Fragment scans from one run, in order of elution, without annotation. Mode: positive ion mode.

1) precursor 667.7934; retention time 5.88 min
667.787, 1000; 337.102, 144; 233.177, 125; 643.592, 123; 429.065, 120; 291.216, 111; 133.083, 102; 661.959, 97; 665.446, 83; 184.204, 81; 328.189, 81; 661.619, 81; 273.829, 79; 369.268, 79; 467.013, 76; 666.135, 74; 665.594, 72; 324.981, 69

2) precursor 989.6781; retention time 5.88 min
989.681, 1000; 987.717, 165; 983.197, 107; 737.491, 99; 788.074, 99; 985.799, 94; 285.094, 84; 225.067, 78; 206.140, 70; 754.488, 70; 813.406, 70; 959.681, 68; 390.269, 65; 987.473, 63; 247.053, 60; 249.147, 60; 331.177, 60; 349.253, 60

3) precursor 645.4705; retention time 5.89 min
175.135, 1000; 117.088, 800; 108.084, 722; 337.099, 525; 643.583, 288; 137.101, 261; 591.384, 183; 483.353, 159; 157.119, 153; 195.147, 153; 99.079, 149; 233.193, 142; 166.133, 136; 643.487, 136; 167.138, 132; 541.393, 132; 295.164, 129; 365.210, 125

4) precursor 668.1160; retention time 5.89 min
668.123, 1000; 337.105, 175; 311.294, 172; 665.573, 150; 349.199, 140; 359.029, 137; 195.805, 134; 665.443, 115; 268.208, 111; 391.307, 111; 155.021, 108; 383.260, 108; 166.125, 96; 271.109, 96; 159.102, 92; 228.816, 92; 356.058, 92; 138.115, 89

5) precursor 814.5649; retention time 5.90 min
814.570, 1000; 337.106, 273; 175.134, 127; 299.062, 111; 812.083, 100; 759.552, 92; 701.521, 89; 224.170, 86; 337.238, 84; 429.375, 78; 810.535, 78; 811.191, 78; 214.148, 76; 267.154, 76; 698.765, 76; 87.040, 73; 185.134, 73; 427.224, 73

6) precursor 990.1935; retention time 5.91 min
990.188, 1000; 987.203, 96; 737.516, 79; 911.631, 49; 987.709, 46; 988.262, 46; 157.097, 43; 427.275, 42; 200.121, 39; 853.550, 39; 189.094, 38; 881.356, 38; 337.084, 37; 447.253, 35; 469.336, 35; 912.651, 35; 937.101, 35; 988.651, 35

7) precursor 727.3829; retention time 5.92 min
337.104, 1000; 338.107, 406; 365.154, 115; 215.145, 88; 685.450, 88; 117.086, 82; 157.120, 81; 339.111, 80; 195.147, 78; 725.489, 75; 115.070, 66; 137.105, 66; 563.382, 64; 302.210, 56; 184.991, 53; 157.101, 52; 176.138, 49; 233.170, 49

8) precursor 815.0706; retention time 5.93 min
815.080, 1000; 812.616, 283; 175.129, 154; 356.067, 124; 124.079, 114; 491.335, 111; 412.953, 105; 337.107, 99; 166.124, 96; 770.682, 93; 591.485, 90; 255.041, 87; 670.525, 84; 299.032, 81; 299.074, 75; 715.497, 75; 813.135, 75; 117.090, 72

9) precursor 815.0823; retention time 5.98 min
815.077, 1000; 115.073, 145; 813.569, 132; 159.114, 119; 483.017, 116; 812.104, 116; 812.595, 109; 342.726, 101; 206.136, 88; 812.786, 88; 149.052, 78; 272.187, 78; 467.309, 78; 758.176, 78; 469.007, 75; 97.069, 72; 175.133, 72; 350.264, 72

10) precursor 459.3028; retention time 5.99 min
347.178, 1000; 403.242, 868; 291.115, 624; 459.306, 555; 235.053, 306; 404.243, 181; 292.124, 178; 348.177, 101; 149.055, 86; 349.175, 79; 147.114, 73; 439.220, 73; 152.145, 66; 158.008, 66; 347.116, 66; 137.052, 62; 124.083, 57; 235.261, 57

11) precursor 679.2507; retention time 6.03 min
365.136, 1000; 337.103, 599; 366.140, 285; 338.108, 115; 233.175, 27; 677.456, 23; 223.063, 21; 153.091, 20

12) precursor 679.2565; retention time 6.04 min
365.136, 1000; 337.102, 385; 366.141, 250; 338.104, 92; 677.459, 33; 367.138, 28; 612.413, 23; 677.585, 23; 339.108, 22; 677.132, 22; 397.164, 21; 466.297, 21; 121.062, 21

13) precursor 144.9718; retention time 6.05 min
121.963, 1000; 131.958, 190; 123.963, 77; 114.950, 33; 103.958, 22

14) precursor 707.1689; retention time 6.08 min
365.137, 1000; 707.170, 405; 366.138, 254; 299.065, 75; 431.078, 75; 371.099, 71; 337.108, 60; 356.066, 58; 446.119, 56; 149.046, 50; 367.141, 50; 373.096, 50; 705.423, 50; 357.078, 45; 270.163, 44; 137.104, 41; 233.175, 41; 345.250, 40

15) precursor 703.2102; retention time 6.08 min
365.134, 1000; 355.068, 843; 371.099, 659; 299.060, 390; 445.122, 299; 297.084, 278; 356.075, 221; 372.109, 205; 285.009, 196; 373.089, 187; 446.120, 187; 281.051, 181; 266.997, 166; 359.033, 160; 357.075, 157; 225.041, 154; 430.083, 142; 223.078, 130

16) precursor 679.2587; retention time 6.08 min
365.137, 1000; 337.106, 458; 366.141, 334; 338.110, 92; 367.147, 34; 677.449, 34; 247.832, 26; 339.119, 25; 267.177, 22; 408.262, 22; 455.298, 22; 669.996, 22; 677.565, 21; 197.042, 20; 497.325, 20

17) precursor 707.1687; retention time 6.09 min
707.168, 1000; 365.137, 696; 366.138, 128; 372.105, 119; 337.104, 100; 357.066, 76; 373.098, 75; 358.073, 59; 447.124, 50; 167.055, 49; 371.104, 49; 431.088, 45; 361.029, 44; 225.068, 43; 300.069, 41; 447.093, 39; 99.036, 35; 705.516, 31

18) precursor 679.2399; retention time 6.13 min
365.138, 1000; 337.105, 383; 366.140, 256; 338.109, 145; 367.143, 37; 675.510, 31; 677.442, 28; 214.136, 26; 554.375, 26; 196.160, 21; 371.253, 20

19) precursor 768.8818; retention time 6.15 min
117.088, 1000; 137.103, 826; 175.135, 696; 108.081, 647; 87.039, 641; 233.171, 625; 157.120, 527; 195.150, 527; 679.463, 478; 166.130, 473; 215.147, 473; 273.208, 413; 253.848, 397; 302.212, 375; 99.080, 348; 273.694, 342; 399.281, 337; 204.154, 321

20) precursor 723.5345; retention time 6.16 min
175.132, 1000; 233.173, 685; 108.082, 656; 117.087, 624; 166.126, 455; 137.103, 277; 291.215, 268; 663.451, 252; 349.264, 248; 159.136, 245; 99.076, 223; 262.203, 198; 204.151, 188; 407.305, 175; 115.073, 166; 157.125, 156; 195.160, 146; 293.226, 134

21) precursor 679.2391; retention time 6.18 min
365.137, 1000; 337.106, 541; 366.138, 261; 338.106, 109; 367.150, 57; 186.122, 41; 677.562, 31; 302.212, 25; 368.148, 23

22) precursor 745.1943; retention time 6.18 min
467.323, 1000; 233.169, 790; 349.254, 729; 175.132, 655; 438.794, 605; 686.804, 593; 505.333, 556; 117.085, 543; 575.497, 543; 739.934, 531; 301.049, 494; 467.817, 457; 328.693, 445; 283.259, 432; 311.229, 395; 89.053, 383; 299.050, 383; 429.272, 371

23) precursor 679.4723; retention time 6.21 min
365.136, 1000; 337.106, 646; 338.107, 167; 366.141, 158; 247.831, 42; 261.118, 41; 467.313, 33; 390.264, 32; 339.104, 31; 677.575, 31; 677.459, 30; 273.188, 28; 337.196, 28; 365.079, 28; 496.818, 28; 679.464, 28; 115.077, 27; 407.251, 26

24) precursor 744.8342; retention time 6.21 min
744.840, 1000; 175.129, 302; 337.106, 215; 661.948, 174; 365.139, 164; 743.185, 151; 687.164, 135; 215.144, 132; 117.089, 122; 505.117, 119; 137.102, 113; 195.149, 113; 273.194, 109; 408.834, 109; 155.145, 106; 442.326, 106; 737.848, 106; 204.084, 103

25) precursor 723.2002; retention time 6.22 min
175.132, 1000; 117.087, 875; 233.172, 626; 108.080, 426; 115.071, 395; 291.220, 329; 224.174, 228; 663.454, 183; 166.127, 180; 101.093, 166; 337.106, 131; 363.169, 128; 296.267, 125; 495.257, 118; 542.422, 114; 383.200, 107; 87.035, 104; 99.085, 104

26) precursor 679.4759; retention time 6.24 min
365.136, 1000; 337.105, 414; 366.136, 132; 338.109, 59; 175.132, 52; 267.172, 40; 677.118, 39; 117.090, 36; 447.306, 30; 248.164, 30; 325.214, 28; 108.080, 25; 367.142, 23; 262.109, 22; 524.855, 21

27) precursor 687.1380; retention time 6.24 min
687.135, 1000; 685.442, 255; 684.643, 204; 648.625, 198; 166.134, 182; 666.649, 162; 668.636, 150; 679.478, 140; 282.286, 137; 329.178, 134; 631.628, 115; 289.205, 111; 438.294, 111; 312.294, 108; 186.123, 105; 293.696, 99; 195.149, 92; 639.513, 92

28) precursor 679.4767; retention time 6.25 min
365.136, 1000; 337.105, 470; 366.139, 326; 338.109, 154; 438.290, 55; 99.075, 40; 367.141, 38; 467.306, 34; 409.257, 30; 371.232, 29; 244.166, 28; 339.111, 27; 175.134, 26; 525.351, 22; 612.931, 22; 679.482, 22; 496.322, 22; 622.424, 21

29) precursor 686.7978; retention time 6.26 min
686.801, 1000; 684.642, 209; 337.099, 169; 137.098, 124; 282.285, 120; 679.817, 106; 175.132, 104; 684.689, 96; 389.250, 93; 666.642, 92; 528.874, 89; 101.091, 83; 175.087, 83; 285.215, 75; 525.848, 75; 194.773, 73; 325.899, 71; 481.149, 71

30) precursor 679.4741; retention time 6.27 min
365.138, 1000; 337.105, 422; 366.140, 233; 338.112, 98; 367.143, 41; 175.130, 31; 267.178, 29; 525.855, 27; 409.769, 26; 233.182, 23; 117.089, 23; 302.204, 22; 339.113, 22; 677.571, 21

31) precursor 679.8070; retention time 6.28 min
365.136, 1000; 337.105, 699; 366.141, 254; 267.175, 78; 338.112, 67; 505.328, 38; 467.305, 29; 215.149, 28; 389.250, 28; 525.353, 27; 99.077, 26; 495.318, 26; 583.379, 26; 437.775, 25; 676.762, 25; 284.189, 24; 409.765, 24; 193.085, 23

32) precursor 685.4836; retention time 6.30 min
117.090, 1000; 337.099, 652; 233.172, 551; 666.641, 551; 300.285, 461; 291.195, 438; 685.482, 427; 247.157, 416; 682.569, 382; 389.246, 371; 438.293, 371; 486.347, 371; 118.091, 360; 660.455, 360; 366.147, 337; 209.081, 326; 626.172, 326; 677.536, 326

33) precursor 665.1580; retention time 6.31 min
117.087, 1000; 233.176, 680; 175.132, 435; 137.105, 371; 166.123, 326; 663.456, 311; 108.083, 307; 291.217, 266; 157.119, 262; 99.077, 250; 607.392, 247; 551.328, 225; 349.255, 210; 115.072, 159; 495.260, 136; 87.040, 130; 176.137, 124; 663.418, 115

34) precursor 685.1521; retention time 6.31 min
175.133, 1000; 366.138, 892; 108.081, 808; 367.148, 735; 621.420, 615; 117.087, 590; 272.161, 542; 365.132, 518; 206.132, 494; 264.211, 410; 635.998, 410; 173.076, 398; 298.282, 386; 671.429, 386; 334.930, 374; 338.111, 374; 344.901, 374; 233.172, 362

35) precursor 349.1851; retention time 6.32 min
349.182, 1000; 347.158, 88; 341.984, 58; 149.058, 56; 293.179, 56; 269.900, 54; 333.118, 51; 347.095, 51; 294.018, 43; 240.003, 41; 191.000, 39; 207.057, 39; 258.155, 39; 89.056, 36; 149.091, 36

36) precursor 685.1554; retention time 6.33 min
666.645, 1000; 367.154, 864; 108.080, 773; 337.109, 758; 186.123, 727; 117.086, 682; 115.068, 576; 456.319, 515; 134.081, 500; 244.164, 500; 290.071, 470; 146.108, 455; 525.344, 455; 683.397, 455; 166.129, 440; 380.470, 440; 545.366, 440; 468.076, 424

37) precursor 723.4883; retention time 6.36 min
663.454, 1000; 664.459, 802; 607.390, 439; 551.328, 433; 685.430, 337; 175.130, 243; 233.175, 206; 608.396, 194; 495.268, 175; 137.102, 150; 117.088, 122; 609.397, 97; 108.083, 96; 665.461, 94; 115.069, 88; 552.334, 80; 686.463, 77; 99.079, 70

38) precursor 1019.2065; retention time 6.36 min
1019.204, 1000; 337.102, 149; 1017.234, 126; 198.132, 111; 117.087, 100; 795.542, 86; 490.976, 75; 389.258, 73; 1017.691, 71; 455.286, 69; 940.149, 69; 113.058, 67; 1016.250, 64; 590.483, 62; 320.175, 60; 962.968, 58; 175.130, 55; 269.135, 53

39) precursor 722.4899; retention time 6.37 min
663.453, 1000; 607.389, 553; 664.454, 531; 551.328, 396; 685.434, 252; 608.392, 250; 495.269, 166; 552.331, 157; 439.200, 147; 665.464, 132; 175.132, 105; 108.081, 101; 233.175, 95; 496.274, 92; 686.446, 78; 117.088, 68; 166.125, 56; 101.093, 55

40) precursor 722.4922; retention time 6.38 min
663.454, 1000; 664.456, 519; 607.392, 406; 551.330, 278; 685.434, 182; 495.266, 182; 608.393, 141; 665.461, 117; 552.330, 112; 439.200, 79; 686.444, 63; 609.398, 47; 175.128, 45; 117.089, 42; 108.082, 41; 496.275, 40; 383.142, 39; 440.206, 31

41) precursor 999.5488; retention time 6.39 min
337.105, 1000; 685.435, 127; 338.108, 124; 117.088, 75; 686.437, 72; 115.073, 50; 339.118, 40; 337.193, 28; 87.039, 28; 175.129, 27; 309.239, 27; 291.221, 21; 292.220, 21; 166.125, 20

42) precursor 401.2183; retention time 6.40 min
352.679, 1000; 399.309, 410; 353.179, 295; 353.682, 249; 354.177, 221; 163.072, 218; 358.991, 132; 278.066, 123; 233.019, 103; 325.103, 89; 261.112, 83; 95.047, 80; 316.978, 80; 352.365, 80; 343.164, 77; 349.986, 77; 399.237, 77; 115.949, 75

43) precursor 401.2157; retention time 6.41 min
352.677, 1000; 354.180, 308; 399.308, 283; 378.001, 191; 401.211, 191; 163.071, 184; 353.678, 172; 390.210, 149; 117.958, 126; 353.181, 126; 389.705, 115; 360.191, 106; 319.971, 101; 199.075, 99; 367.995, 97; 344.653, 87; 399.248, 83; 347.004, 80

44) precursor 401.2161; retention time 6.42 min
352.679, 1000; 353.182, 383; 353.680, 375; 163.074, 253; 378.001, 202; 367.997, 176; 399.295, 137; 387.007, 131; 115.961, 109; 389.709, 105; 354.676, 96; 367.012, 95; 354.185, 81; 377.003, 81; 199.067, 69; 391.206, 69; 390.213, 62; 357.995, 59

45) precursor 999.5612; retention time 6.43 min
337.106, 1000; 338.108, 182; 685.437, 129; 686.444, 64; 117.087, 60; 233.171, 38; 115.072, 30; 291.235, 25; 253.191, 25; 687.436, 25; 99.075, 22; 175.127, 22; 350.262, 21

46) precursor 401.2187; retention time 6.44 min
352.681, 1000; 353.676, 483; 399.308, 388; 353.178, 386; 368.000, 378; 354.181, 272; 378.000, 174; 163.078, 168; 399.257, 168; 390.201, 127; 115.960, 125; 387.007, 125; 354.685, 112; 390.710, 112; 357.983, 104; 388.709, 100; 390.009, 100; 389.708, 89

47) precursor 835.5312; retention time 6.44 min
173.076, 1000; 214.157, 150; 115.107, 118; 267.175, 66; 496.334, 49; 438.286, 48; 101.093, 45; 117.088, 45; 174.079, 45; 301.220, 45; 173.149, 43; 612.911, 43; 664.447, 43; 243.173, 42; 467.809, 42; 496.834, 41; 777.527, 41; 371.221, 40

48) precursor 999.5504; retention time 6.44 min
337.106, 1000; 338.107, 269; 685.439, 187; 233.174, 103; 686.438, 74; 224.168, 57; 175.133, 37; 117.087, 36; 291.217, 26; 687.446, 25; 339.115, 24; 137.102, 23; 101.091, 21; 337.200, 21

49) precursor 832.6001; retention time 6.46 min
173.075, 1000; 243.176, 192; 829.068, 161; 81.027, 159; 467.313, 145; 173.153, 133; 289.241, 133; 389.253, 131; 214.152, 128; 174.084, 121; 525.851, 116; 166.095, 104; 632.434, 104; 369.265, 100; 719.476, 100; 664.440, 95; 186.129, 93; 526.352, 93

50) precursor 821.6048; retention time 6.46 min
175.130, 1000; 117.086, 641; 233.172, 461; 173.153, 394; 108.082, 279; 232.183, 239; 231.193, 228; 195.155, 223; 166.129, 212; 204.152, 206; 137.102, 180; 298.090, 153; 99.078, 142; 115.071, 126; 355.072, 118; 103.073, 102; 504.114, 102; 523.523, 102

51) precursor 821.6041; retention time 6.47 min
117.087, 1000; 175.130, 505; 291.219, 411; 173.151, 310; 137.106, 300; 224.170, 263; 233.177, 239; 108.080, 175; 407.297, 175; 159.135, 172; 113.059, 158; 195.148, 148; 115.074, 145; 176.137, 145; 101.056, 141; 99.078, 138; 355.072, 138; 465.315, 135

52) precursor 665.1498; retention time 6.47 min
663.456, 1000; 495.268, 799; 607.393, 738; 551.330, 713; 608.395, 299; 439.201, 245; 552.334, 218; 175.131, 217; 496.271, 122; 117.088, 94; 440.207, 80; 609.397, 78; 233.176, 77; 383.144, 76; 327.077, 72; 115.074, 62; 108.082, 55; 497.267, 38

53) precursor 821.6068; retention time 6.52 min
117.089, 1000; 175.129, 829; 233.172, 383; 99.079, 322; 173.153, 279; 337.101, 232; 349.258, 225; 291.207, 195; 115.111, 188; 166.126, 188; 204.154, 188; 115.071, 181; 523.388, 158; 176.134, 154; 365.143, 154; 87.038, 141; 273.188, 141; 101.091, 138

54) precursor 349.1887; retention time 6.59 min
349.185, 1000; 347.222, 85; 347.172, 68; 102.052, 54; 217.106, 54; 145.041, 52; 335.294, 50; 119.084, 48; 163.145, 46; 347.287, 46; 190.915, 43; 221.988, 43; 307.098, 43; 202.117, 41; 220.128, 35; 253.904, 35; 259.049, 31; 339.096, 31

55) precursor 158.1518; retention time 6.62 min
158.152, 1000; 115.963, 67

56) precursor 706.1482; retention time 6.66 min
365.136, 1000; 366.139, 308; 706.150, 155; 117.088, 67; 337.103, 59; 619.805, 49; 163.161, 47; 563.377, 42; 197.076, 41; 355.080, 41; 175.137, 40; 341.186, 40; 367.134, 40; 379.311, 40; 685.582, 40; 375.258, 38; 305.870, 37; 380.741, 37

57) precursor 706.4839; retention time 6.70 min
365.136, 1000; 706.489, 286; 366.138, 265; 704.696, 68; 649.413, 56; 367.149, 52; 81.065, 46; 224.152, 46; 308.305, 45; 283.262, 44; 251.164, 40; 686.608, 38; 235.149, 35; 166.127, 34; 272.161, 33; 337.104, 33; 436.292, 33; 117.084, 32

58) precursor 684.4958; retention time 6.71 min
175.131, 1000; 108.080, 636; 117.087, 566; 367.142, 405; 137.104, 398; 233.174, 318; 365.134, 229; 366.142, 212; 682.576, 152; 115.072, 145; 291.214, 137; 680.968, 135; 157.117, 118; 173.117, 116; 118.089, 108; 338.111, 104; 426.359, 94; 87.038, 92

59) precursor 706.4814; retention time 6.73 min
365.138, 1000; 706.483, 416; 366.140, 279; 108.084, 82; 262.197, 63; 438.287, 63; 589.373, 60; 175.135, 56; 337.120, 55; 349.254, 53; 704.678, 49; 203.086, 48; 325.225, 45; 505.364, 44; 233.174, 43; 703.416, 42; 704.409, 42; 177.166, 40

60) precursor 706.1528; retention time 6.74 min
365.137, 1000; 366.143, 184; 117.090, 68; 108.085, 65; 244.164, 59; 291.221, 58; 175.131, 50; 234.171, 49; 704.496, 42; 99.076, 38; 505.346, 38; 233.176, 37; 213.787, 32; 328.681, 31; 659.940, 31; 137.103, 30; 364.935, 30; 701.203, 30

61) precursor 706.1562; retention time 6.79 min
365.138, 1000; 706.151, 344; 283.266, 127; 366.136, 107; 175.129, 76; 704.503, 76; 563.369, 57; 117.085, 51; 367.137, 51; 395.254, 50; 115.071, 48; 253.152, 45; 704.645, 45; 267.170, 43; 497.937, 42; 195.154, 41; 325.217, 41; 703.220, 41

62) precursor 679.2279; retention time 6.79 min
365.135, 1000; 337.106, 424; 366.136, 246; 338.106, 106; 166.130, 61; 367.151, 54; 253.081, 30; 175.137, 28; 417.256, 23; 454.443, 22; 435.251, 21; 676.394, 21

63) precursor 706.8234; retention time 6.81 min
365.135, 1000; 366.136, 424; 233.176, 233; 283.264, 162; 215.146, 152; 175.136, 144; 380.255, 124; 365.092, 105; 123.078, 93; 367.144, 87; 123.037, 73; 467.804, 73; 555.374, 71; 467.318, 67; 496.332, 67; 186.127, 65; 331.194, 65; 337.104, 65

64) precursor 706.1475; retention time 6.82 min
365.136, 1000; 706.147, 492; 366.141, 126; 283.265, 117; 117.087, 106; 233.174, 79; 157.122, 65; 115.074, 62; 87.038, 58; 273.181, 58; 391.222, 52; 704.529, 51; 225.043, 48; 175.133, 46; 541.400, 45; 214.140, 44; 99.080, 40; 337.103, 40

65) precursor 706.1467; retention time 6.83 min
365.137, 1000; 706.148, 423; 366.140, 293; 175.134, 146; 283.265, 125; 233.176, 98; 87.041, 79; 325.227, 74; 137.105, 70; 273.190, 69; 244.167, 64; 367.145, 59; 611.402, 58; 661.441, 55; 117.088, 52; 186.121, 52; 668.230, 47; 461.767, 46

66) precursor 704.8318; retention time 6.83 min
365.136, 1000; 117.089, 257; 366.142, 188; 363.914, 122; 186.120, 94; 473.284, 85; 701.511, 84; 99.076, 82; 283.266, 75; 381.256, 71; 175.126, 66; 137.108, 62; 326.217, 62; 474.283, 62; 439.301, 59; 291.217, 51; 206.140, 50; 224.172, 50

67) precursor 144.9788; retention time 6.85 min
121.963, 1000; 144.979, 376; 131.961, 178; 122.024, 42; 132.958, 39; 114.954, 31; 116.969, 29; 113.954, 26

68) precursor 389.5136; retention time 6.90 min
277.033, 1000; 151.091, 772; 145.047, 743; 167.102, 686; 371.231, 686; 113.050, 657; 186.053, 657; 327.082, 657; 327.207, 657; 329.150, 629; 199.042, 600; 333.207, 600; 95.045, 572; 198.144, 572; 138.027, 543; 169.084, 514; 197.069, 514

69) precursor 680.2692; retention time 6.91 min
365.138, 1000; 337.105, 592; 366.140, 311; 117.090, 110; 338.110, 59; 367.142, 59; 233.171, 41; 175.129, 39; 337.172, 36; 101.094, 27; 108.079, 25; 193.771, 23; 411.393, 23; 481.275, 23; 137.104, 22

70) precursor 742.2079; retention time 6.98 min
175.133, 1000; 117.088, 835; 137.103, 479; 233.172, 454; 108.081, 352; 234.178, 324; 291.213, 304; 166.125, 294; 204.152, 264; 115.073, 222; 102.098, 162; 425.311, 160; 433.296, 150; 99.078, 142; 215.166, 142; 195.147, 135; 251.187, 120; 157.122, 115

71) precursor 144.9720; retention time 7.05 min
121.963, 1000; 131.960, 204; 123.963, 95; 135.036, 38; 113.008, 27; 116.970, 23; 103.940, 20

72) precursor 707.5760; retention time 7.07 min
365.135, 1000; 707.579, 261; 366.142, 243; 117.083, 91; 101.097, 80; 99.075, 68; 291.215, 59; 539.284, 59; 371.241, 57; 241.012, 44; 360.241, 41; 465.093, 41; 505.314, 41; 689.610, 41; 114.058, 39; 423.194, 39; 553.375, 39; 108.083, 38

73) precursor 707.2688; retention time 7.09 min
365.138, 1000; 137.105, 203; 115.071, 138; 366.139, 131; 108.084, 100; 175.136, 81; 166.131, 71; 664.006, 65; 204.157, 55; 641.089, 54; 429.373, 52; 704.426, 52; 215.142, 47; 124.087, 46; 329.681, 46; 378.292, 46; 396.372, 46; 235.160, 44

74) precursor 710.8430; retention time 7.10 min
365.138, 1000; 707.577, 480; 366.139, 278; 708.586, 278; 137.105, 193; 273.183, 122; 159.138, 120; 692.591, 120; 117.089, 110; 543.386, 105; 365.102, 98; 708.490, 98; 233.174, 85; 302.205, 85; 707.150, 81; 186.123, 78; 397.139, 76; 367.140, 71

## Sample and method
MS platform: maXis
This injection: run type: blank
Project: DrugMetabolism
